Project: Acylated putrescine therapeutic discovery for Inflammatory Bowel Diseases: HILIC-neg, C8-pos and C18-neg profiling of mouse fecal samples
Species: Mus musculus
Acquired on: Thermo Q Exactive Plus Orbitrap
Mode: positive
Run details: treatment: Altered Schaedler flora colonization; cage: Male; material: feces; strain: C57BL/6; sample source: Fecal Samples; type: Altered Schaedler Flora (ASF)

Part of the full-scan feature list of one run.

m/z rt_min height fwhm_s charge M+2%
656.185 3.46 6.0e5 4 - -
714.391 3.46 3.6e5 3 1 -
662.202 3.46 3.6e5 5 - -
596.345 3.46 6.1e5 4 1 -
230.175 3.47 6.8e5 3 1 -
252.157 3.47 1.2e6 3 1 -
369.225 3.48 3.9e5 9 - -
621.364 3.48 3.2e5 3 1 -
758.417 3.48 3.1e5 2 1 -
649.344 3.48 2.4e5 4 - -
525.305 3.48 2.4e5 8 - -
554.342 3.48 2.4e5 5 - -
539.286 3.48 1.3e6 3 1 16
565.264 3.48 9.0e5 3 1 -
525.271 3.48 6.3e5 4 1 -
410.221 3.48 4.3e5 6 1 -
1031.591 3.48 3.7e5 2 1 -
497.305 3.48 3.5e5 3 1 -
515.286 3.48 3.4e5 6 - -
496.274 3.48 2.8e5 5 1 -
856.417 3.48 2.6e5 3 1 -
671.325 3.48 2.5e5 3 1 -
589.322 3.48 2.3e5 8 - -
673.342 3.48 3.4e5 3 1 -
437.227 3.48 2.5e5 3 2 -
555.282 3.49 1.3e6 6 1 -
537.271 3.49 4.9e5 3 - -
812.392 3.49 5.5e5 3 1 -
554.246 3.49 5.1e5 3 - -
900.444 3.49 3.9e5 3 1 -
384.295 3.49 2.4e5 4 - -
577.264 3.50 7.1e5 3 1 -
560.263 3.50 6.9e5 3 1 -
531.311 3.50 5.4e5 6 - -
514.284 3.50 5.1e5 5 - -
730.340 3.50 3.8e5 3 1 -
484.242 3.50 7.8e5 3 1 -
481.254 3.50 6.1e5 3 2 -
245.194 3.50 5.5e5 7 - -
450.725 3.50 4.5e5 3 2 -
503.265 3.51 1.2e6 3 2 -
428.210 3.51 5.9e5 3 1 -
486.328 3.51 1.3e6 4 1 -
268.188 3.52 7.4e5 5 1 -
261.110 3.52 2.5e5 5 - -
344.213 3.52 4.3e5 3 1 -
458.348 3.52 3.1e5 3 - -
434.239 3.52 2.6e5 3 - -
238.178 3.53 4.1e5 3 - -
547.291 3.53 2.4e5 3 2 -
530.354 3.53 1.0e6 3 1 -
671.289 3.54 9.8e5 3 1 8
538.303 3.54 9.5e5 3 1 -
543.281 3.54 6.6e5 3 1 -
707.360 3.54 4.8e5 2 1 -
362.217 3.54 3.7e5 13 - -
251.181 3.54 3.4e5 5 - -
571.312 3.54 2.8e5 11 - -
569.304 3.54 2.6e5 3 2 -
574.380 3.54 5.7e5 3 1 -
470.296 3.54 3.0e5 6 - -
622.308 3.54 2.8e5 3 1 -
501.270 3.54 2.7e5 3 - -
454.301 3.54 2.4e5 4 - -
279.093 3.55 3.3e5 4 - -
314.233 3.55 6.1e5 3 1 -
401.288 3.56 3.2e5 6 - -
494.258 3.56 3.1e5 3 - -
404.174 3.56 3.7e5 3 1 -
246.243 3.57 8.1e5 3 1 -
386.290 3.57 5.9e5 3 1 -
618.406 3.57 3.6e5 4 1 -
254.173 3.57 3.2e5 3 - -
298.199 3.57 6.2e5 6 1 -
532.295 3.57 6.0e5 3 1 9
535.305 3.57 3.5e5 3 - -
295.190 3.57 3.2e5 4 - -
232.191 3.57 3.1e5 3 - -
225.196 3.57 2.7e5 3 - -
603.303 3.58 2.6e5 4 - -
545.276 3.58 6.9e5 3 2 -
589.804 3.58 3.7e5 3 - -
427.267 3.58 2.8e5 11 1 -
358.228 3.59 1.1e6 3 1 -
523.263 3.59 7.4e5 3 2 -
537.271 3.59 3.1e5 3 - -
611.315 3.59 1.1e6 3 2 -
567.315 3.59 3.5e5 3 1 -
241.141 3.59 2.6e5 6 - -
500.263 3.59 2.3e5 4 2 -
514.322 3.60 2.4e5 4 - -
386.254 3.60 1.1e6 4 1 -
439.290 3.60 1.0e6 4 1 8
527.284 3.60 2.9e5 3 1 -
358.258 3.61 2.9e5 4 - -
633.327 3.61 2.4e5 3 - -
461.272 3.61 8.2e5 4 - -
359.270 3.61 2.3e5 3 1 -
677.355 3.61 2.3e5 3 2 -
384.274 3.61 7.9e5 14 1 -
